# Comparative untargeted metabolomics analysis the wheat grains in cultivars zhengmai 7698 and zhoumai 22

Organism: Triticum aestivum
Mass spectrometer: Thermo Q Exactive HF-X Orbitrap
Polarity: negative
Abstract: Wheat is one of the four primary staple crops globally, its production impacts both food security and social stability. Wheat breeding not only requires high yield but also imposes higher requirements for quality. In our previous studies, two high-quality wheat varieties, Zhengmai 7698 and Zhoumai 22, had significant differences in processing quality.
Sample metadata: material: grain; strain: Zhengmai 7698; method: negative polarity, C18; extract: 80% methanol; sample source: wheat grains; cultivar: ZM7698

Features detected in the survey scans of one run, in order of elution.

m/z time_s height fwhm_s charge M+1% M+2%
336.221 427 1.8e6 4 - - -
379.210 430 6.0e6 6 1 24 -
307.192 430 1.7e6 5 - - -
447.198 430 1.5e6 5 - - -
288.085 431 3.4e6 4 1 15 -
356.073 431 2.4e6 5 - - -
277.181 431 2.2e6 4 - - -
367.150 431 1.6e6 4 - - -
299.163 431 1.3e6 4 - - -
345.168 431 1.1e6 4 - - -
282.981 431 1.6e6 5 - - -
334.091 431 1.1e6 4 - - -
449.214 432 2.9e6 5 1 26 -
335.221 432 2.5e6 5 - - -
517.201 432 1.9e6 4 - - -
585.189 432 1.3e6 5 - - -
241.181 432 1.1e6 4 - - -
183.138 432 1.0e6 4 - - -
287.223 433 1.7e6 15 - - -
295.228 433 1.4e6 5 - - -
277.145 433 2.6e6 4 - - -
185.078 433 1.4e6 4 - - -
164.926 434 1.6e6 133 - - -
343.260 435 3.3e6 4 1 19 -
365.270 435 4.6e6 4 1 26 -
596.321 436 2.4e6 5 1 32 -
433.257 436 1.1e6 4 - - -
580.326 437 2.1e6 7 1 31 -
360.276 437 1.1e6 6 - - -
239.067 438 1.1e6 4 - - -
247.170 439 2.9e6 5 1 20 -
289.181 439 1.1e6 8 - - -
356.244 440 1.5e6 6 - - -
311.184 440 5.8e6 5 1 16 -
271.192 440 3.1e6 4 1 17 10
379.172 440 1.9e6 5 1 23 -
293.173 440 1.6e6 4 - - -
241.181 440 1.2e6 4 - - -
447.159 440 1.1e6 4 - - -
347.259 442 1.2e6 4 - - -
215.165 442 1.9e6 4 - - -
387.287 442 1.6e6 4 - - -
283.153 442 1.3e6 4 - - -
315.254 445 4.1e6 7 1 22 -
383.242 445 1.1e6 7 - - -
468.971 446 5.1e6 4 1 9 -
512.960 446 2.5e6 4 - - -
257.212 446 1.4e6 5 - - -
587.284 446 1.1e6 5 1 28 -
503.302 446 1.5e6 7 1 43 -
582.342 447 1.2e6 5 1 26 -
487.307 448 2.5e6 20 - - -
468.273 448 1.1e6 4 - - -
311.184 448 6.2e6 4 1 15 -
857.519 448 3.1e6 92 1 45 -
379.172 448 1.9e6 4 - - -
849.514 449 5.9e6 29 - - -
475.270 449 1.7e6 4 1 33 -
447.159 449 1.2e6 5 - - -
373.045 449 2.3e6 4 1 26 16
415.270 449 1.2e6 5 - - -
417.229 449 1.1e6 7 - - -
499.268 450 1.0e6 4 - - -
291.197 450 5.9e6 7 1 20 -
429.187 452 3.5e6 5 1 21 -
497.175 452 1.9e6 5 1 29 -
178.948 452 1.1e6 142 - - -
275.202 453 3.9e6 7 1 21 -
565.162 453 1.4e6 6 1 26 -
304.914 453 2.0e6 130 - - -
235.170 453 1.4e6 4 - - -
556.326 455 7.7e6 5 1 27 5
496.305 455 3.7e6 5 1 23 -
850.518 455 2.9e6 29 - - -
624.314 455 1.3e6 5 1 27 -
363.216 455 2.3e6 4 1 23 -
256.192 457 2.0e6 5 - - -
362.291 458 4.8e6 4 1 21 -
337.200 458 2.2e6 7 1 21 -
283.192 458 1.1e6 16 - - -
315.254 459 6.7e6 5 1 20 -
383.242 459 1.8e6 5 1 22 -
215.165 459 1.4e6 4 - - -
112.987 459 1.2e6 4 - - -
473.328 459 1.1e6 12 1 31 -
358.260 461 2.2e6 8 1 29 -
149.009 462 7.7e6 5 - - -
285.207 462 2.6e6 5 1 15 -
166.040 462 1.9e6 4 - - -
307.189 462 1.6e6 5 - - -
297.207 462 1.2e6 5 - - -
475.343 464 1.3e6 14 1 40 -
299.026 465 1.3e6 5 - - -
471.312 467 1.1e6 35 1 27 -
802.561 467 6.6e6 75 - - -
361.200 467 5.9e6 5 1 20 -
497.175 467 1.1e6 4 - - -
294.215 468 7.6e6 11 - - -
397.139 468 3.6e6 8 1 22 -
429.187 468 1.5e6 5 1 23 -
295.192 470 2.2e6 5 1 18 -
315.194 470 2.1e6 9 - - -
317.173 470 1.2e6 4 - - -
515.185 470 1.0e6 4 - - -
379.210 471 5.8e6 4 1 20 -
381.265 471 4.1e6 8 1 24 -
518.967 471 3.2e6 5 - - -
813.491 471 1.8e6 51 1 49 -
562.957 471 1.5e6 5 - - -
311.223 471 3.7e6 5 1 23 -
447.198 471 1.8e6 4 1 22 -
748.521 472 1.4e6 86 1 33 -
716.560 472 1.1e6 29 - - -
277.217 472 6.7e6 5 1 19 -
499.191 472 5.8e6 5 1 24 -
567.178 472 4.9e6 5 1 22 -
740.525 472 3.0e6 79 1 48 -
635.166 472 2.4e6 5 1 36 -
317.209 472 2.0e6 5 1 20 -
379.180 472 1.9e6 5 1 27 -
806.584 472 1.3e6 51 - - -
613.445 472 1.2e6 4 - - -
771.140 472 1.2e6 5 - - -
842.556 472 1.1e6 28 - - -
353.187 472 1.1e6 5 - - -
629.148 472 1.0e6 4 - - -
833.520 473 6.4e6 80 1 48 -
744.556 473 1.9e6 53 1 48 -
703.153 473 1.6e6 5 1 30 -
493.174 473 1.2e6 5 - - -
276.160 474 2.0e6 4 - - -
583.365 474 1.2e6 4 - - -
297.153 474 5.6e6 8 1 19 -
673.073 474 2.1e6 5 - - -
299.223 474 1.6e6 6 - - -
339.215 475 7.8e6 5 1 19 -
469.110 475 7.5e6 5 1 19 -
401.123 475 7.5e6 5 1 17 -
537.098 475 6.0e6 5 1 22 -
605.085 475 3.4e6 5 1 22 -
395.106 475 3.4e6 4 1 15 -
804.481 475 3.3e6 33 1 74 -
553.285 475 2.2e6 4 1 30 -
741.061 475 1.9e6 5 - - -
835.523 475 1.9e6 44 - - -
407.203 475 1.7e6 5 - - -
323.107 475 1.7e6 4 - - -
475.190 475 1.5e6 4 - - -
809.048 475 1.4e6 4 - - -
599.069 475 1.3e6 5 - - -
531.081 475 1.3e6 5 - - -
760.559 475 3.9e6 32 1 48 -
463.093 475 1.6e6 5 - - -
283.228 475 1.1e6 14 - - -
746.507 476 5.3e6 118 1 69 -
803.565 476 3.0e6 74 - - -
742.539 476 1.5e6 71 - - -
872.468 476 1.1e6 30 1 65 -
805.580 477 4.9e6 42 - - -
715.557 477 3.9e6 28 - - -
872.564 477 1.4e6 50 - - -
415.129 478 1.5e6 5 - - -
314.059 478 1.3e6 7 - - -
279.164 479 2.6e6 12 - - -
337.200 480 4.0e6 4 1 18 -
483.312 480 1.2e6 5 1 41 -
405.187 480 1.1e6 4 - - -
721.366 481 3.5e6 5 1 40 10
675.360 481 2.5e6 5 1 39 -
175.959 484 1.8e6 149 - - -
784.993 484 1.1e6 4 - - -
146.997 485 2.9e6 160 - - -
333.205 485 5.6e6 4 1 19 -
439.286 485 1.5e6 4 1 32 -
401.192 485 1.3e6 4 - - -
285.244 489 7.0e6 11 - - -
543.178 489 2.6e6 4 1 24 -
353.231 489 2.2e6 11 1 26 -
747.413 489 2.0e6 5 1 47 -
220.147 489 1.9e6 4 - - -
611.165 489 1.7e6 4 - - -
355.180 489 1.0e6 4 - - -
407.203 490 5.8e6 4 1 18 -
475.190 490 3.4e6 4 1 21 -
679.153 490 1.2e6 4 - - -
269.212 491 5.0e6 5 1 18 12
337.200 491 1.7e6 5 - - -
225.007 491 2.0e6 8 - - -
397.135 491 1.3e6 5 - - -
675.360 492 6.1e6 5 1 40 9
789.353 492 1.8e6 5 1 49 -
391.260 493 1.6e6 4 1 22 -
311.184 493 4.0e6 4 1 17 -
243.196 494 6.7e6 5 1 18 -
160.976 495 8.2e6 167 - - -
277.144 495 2.6e6 4 1 18 -
238.931 495 1.9e6 154 - - -
286.247 495 1.4e6 11 - - -
345.132 495 1.3e6 4 - - -
582.881 495 5.9e6 121 1 12 6
650.869 495 4.1e6 107 - - -
308.916 495 1.1e6 120 - - -
446.906 496 7.8e6 137 - - -
306.919 496 3.6e6 138 - - -
374.907 496 2.4e6 127 - - -
442.894 496 1.9e6 107 - - -
854.831 496 1.0e6 80 - - -
279.163 497 4.0e6 5 1 13 -
112.982 497 1.6e6 4 - - -
226.966 497 1.6e6 162 - - -
339.254 497 1.5e6 4 - - -
568.964 497 1.4e6 5 - - -
647.329 497 1.4e6 6 1 42 -
601.323 498 1.2e6 5 1 32 -
593.274 498 2.0e6 5 1 31 -
313.238 498 1.4e6 13 - - -
319.225 498 1.2e6 6 - - -
637.181 499 4.3e6 5 1 26 -
705.169 499 3.3e6 5 1 27 -
773.156 499 2.3e6 5 1 31 -
617.477 499 2.3e6 4 1 43 -
427.201 499 2.2e6 5 1 22 -
381.196 499 2.1e6 5 1 25 -
355.202 499 2.0e6 5 1 25 35
841.143 499 1.8e6 5 1 33 -
761.498 499 1.3e6 21 - - -
909.131 499 1.2e6 4 - - -
685.464 499 1.1e6 3 - - -
569.193 500 8.0e6 5 1 25 6
363.215 500 4.2e6 7 1 20 -
559.313 500 3.5e6 5 1 32 -
377.333 500 2.2e6 15 - - -
495.189 500 2.0e6 4 1 22 -
563.176 500 1.5e6 5 1 30 -
431.203 500 1.2e6 6 - - -
699.151 500 1.1e6 5 - - -
377.162 500 6.6e6 5 1 17 -
767.488 500 1.6e6 48 - - -
631.164 500 1.3e6 5 - - -
121.028 501 7.5e6 61 - - -
445.149 501 1.6e6 5 - - -
513.136 501 1.2e6 5 - - -
581.124 501 1.1e6 5 - - -
595.290 501 1.2e6 13 - - -
811.398 503 2.0e6 9 1 41 -
527.286 503 1.3e6 4 1 29 -
455.317 503 1.3e6 6 1 33 -
512.299 503 1.2e6 5 - - -
505.257 504 4.1e6 5 1 25 -
342.265 504 2.5e6 4 1 22 -
765.392 504 1.8e6 11 1 49 -
514.893 505 7.2e6 138 - - -
158.978 505 3.6e6 190 - - -
577.269 505 1.9e6 5 1 35 -
424.247 505 2.2e6 4 1 22 -
379.156 505 2.2e6 9 1 24 -
269.212 506 6.7e6 4 1 17 -
502.294 506 3.8e6 5 1 32 -
337.200 506 3.0e6 5 1 23 -
630.303 506 1.5e6 5 1 42 -
518.252 507 4.9e6 5 1 27 -
224.027 507 2.5e6 5 - - -
347.151 507 2.3e6 5 1 14 -
540.234 507 1.9e6 5 1 32 -
240.059 507 1.5e6 4 - - -
165.040 507 7.2e6 5 - - -
149.009 507 3.7e6 5 - - -
610.238 507 2.3e6 5 1 28 -
225.025 507 2.0e6 5 - - -
241.056 507 1.1e6 5 - - -
542.250 508 7.0e6 5 1 29 -
649.345 508 2.5e6 5 1 37 -
678.225 508 1.6e6 5 1 28 -
494.911 508 1.0e6 62 - - -
463.283 509 2.2e6 5 - - -
484.306 509 1.7e6 11 1 29 -
299.026 509 1.6e6 8 - - -
373.045 510 1.4e6 6 1 28 -
397.135 510 5.1e6 5 1 20 -
859.356 510 3.2e6 5 1 48 13
415.146 510 2.1e6 4 1 16 -
371.259 510 1.6e6 4 1 26 -
745.364 510 1.6e6 5 1 37 -
439.247 510 1.0e6 4 - - -
271.228 511 7.9e6 5 1 19 -
339.215 511 2.8e6 4 1 19 -
524.299 511 2.7e6 6 1 27 -
513.307 511 2.4e6 5 1 26 -
713.353 511 1.5e6 5 1 42 41
464.277 511 1.2e6 5 - - -
335.220 511 1.1e6 5 - - -
367.247 511 2.3e6 12 1 21 -
313.238 511 2.1e6 5 - - -
299.259 512 7.7e6 12 1 17 -
267.158 512 2.1e6 4 - - -
431.220 512 1.6e6 5 1 31 -
112.981 512 1.5e6 3 - - -
329.128 512 1.4e6 4 - - -
199.170 512 1.3e6 4 - - -
471.120 512 1.2e6 4 - - -
743.071 512 1.0e6 4 - - -
593.273 513 5.6e6 5 1 33 -
539.108 513 1.1e6 4 - - -
487.291 513 1.1e6 5 - - -
275.169 513 1.0e6 9 - - -
243.196 513 2.6e6 4 1 19 -
421.188 514 4.4e6 5 1 22 -
455.242 515 1.5e6 6 1 24 -
317.951 516 3.2e6 150 - - -
800.545 517 4.0e6 25 - - -
293.212 517 1.8e6 5 1 21 -
396.252 517 1.0e6 4 - - -
770.506 518 3.7e6 74 - - -
573.245 518 2.4e6 5 1 28 -
666.060 518 2.3e6 9 1 43 -
452.278 518 6.9e6 5 1 25 -
580.287 518 1.7e6 5 1 22 -
698.290 519 4.8e6 6 1 35 9
766.278 519 3.2e6 6 1 31 -
834.266 519 2.2e6 6 1 42 -
902.253 519 1.6e6 7 1 44 -
970.240 519 1.2e6 6 1 44 -
249.149 520 6.9e6 4 1 19 -
529.302 520 3.7e6 5 1 31 -
770.563 520 1.4e6 24 - - -
597.288 520 1.0e6 5 - - -
311.259 520 2.2e6 12 1 23 -
801.549 520 2.0e6 23 - - -
769.503 521 7.7e6 72 - - -
415.146 521 7.4e6 5 1 16 -
804.576 521 6.8e6 35 - - -
713.353 521 5.4e6 5 1 36 37
813.351 521 3.0e6 5 1 48 -
927.344 521 2.8e6 5 1 35 -
881.338 521 2.1e6 5 1 47 -
744.555 521 2.0e6 26 1 36 -
1240.696 521 1.9e6 4 1 68 35
465.214 521 1.9e6 6 - - -
1355.756 521 1.7e6 4 1 66 -
568.306 521 1.6e6 8 1 27 -
949.325 521 1.5e6 5 1 37 -
914.593 521 1.4e6 19 1 27 -
995.330 521 1.3e6 5 1 36 -
686.477 521 1.2e6 20 1 49 -
327.254 521 1.4e6 8 - - -
769.558 523 5.2e6 38 - - -
461.264 523 3.0e6 4 1 26 -
830.583 523 8.2e6 38 - - -
337.200 523 3.8e6 4 1 20 -
805.580 523 3.0e6 36 1 33 -
913.590 523 2.0e6 23 - - -
431.220 524 7.1e6 5 1 24 -
450.263 524 2.6e6 7 1 18 -
499.208 524 1.4e6 5 - - -
610.238 524 1.4e6 5 1 35 -
520.268 525 7.9e6 5 1 30 5
542.250 525 2.7e6 5 1 32 -
341.109 525 2.1e6 5 - - -
680.241 526 5.2e6 5 1 32 -
897.567 526 3.5e6 39 - - -
717.332 526 1.9e6 6 1 38 -
803.565 526 1.7e6 36 - - -
550.315 526 1.6e6 5 1 32 -
509.240 526 1.1e6 5 - - -
603.339 526 8.2e6 6 1 33 8
299.259 526 6.8e6 5 1 21 -
612.253 526 6.6e6 5 1 31 9
271.228 526 6.1e6 4 1 16 -
959.595 526 3.6e6 23 - - -
748.228 526 3.5e6 5 1 28 -
339.215 526 2.0e6 4 - - -
367.247 526 1.9e6 5 - - -
816.216 526 1.9e6 5 1 31 -
965.554 526 1.5e6 27 - - -
884.203 526 1.4e6 4 - - -
831.586 527 1.6e6 40 - - -
408.275 527 1.3e6 5 - - -
386.940 527 1.1e6 113 - - -
896.563 528 7.3e6 39 - - -
534.302 528 1.6e6 9 1 33 -
387.291 528 1.3e6 8 1 36 -
898.571 528 1.2e6 34 - - -
297.243 528 7.6e6 5 1 20 -
485.279 528 3.9e6 5 1 25 -
295.228 528 2.9e6 5 1 20 -
365.231 528 2.6e6 5 1 25 -
490.294 528 2.6e6 5 1 28 -
960.599 528 2.1e6 24 1 34 -
589.901 528 2.1e6 63 - - -
1032.537 528 1.9e6 39 - - -
657.889 528 1.3e6 58 - - -
1100.524 528 1.2e6 28 - - -
363.215 528 1.1e6 5 - - -
390.286 529 3.7e6 5 1 21 -
964.550 529 3.5e6 38 - - -
510.881 529 2.0e6 84 - - -
399.348 529 1.6e6 15 1 28 -
294.953 529 1.5e6 162 - - -
928.835 529 1.3e6 68 - - -
515.322 530 6.8e6 5 1 27 -
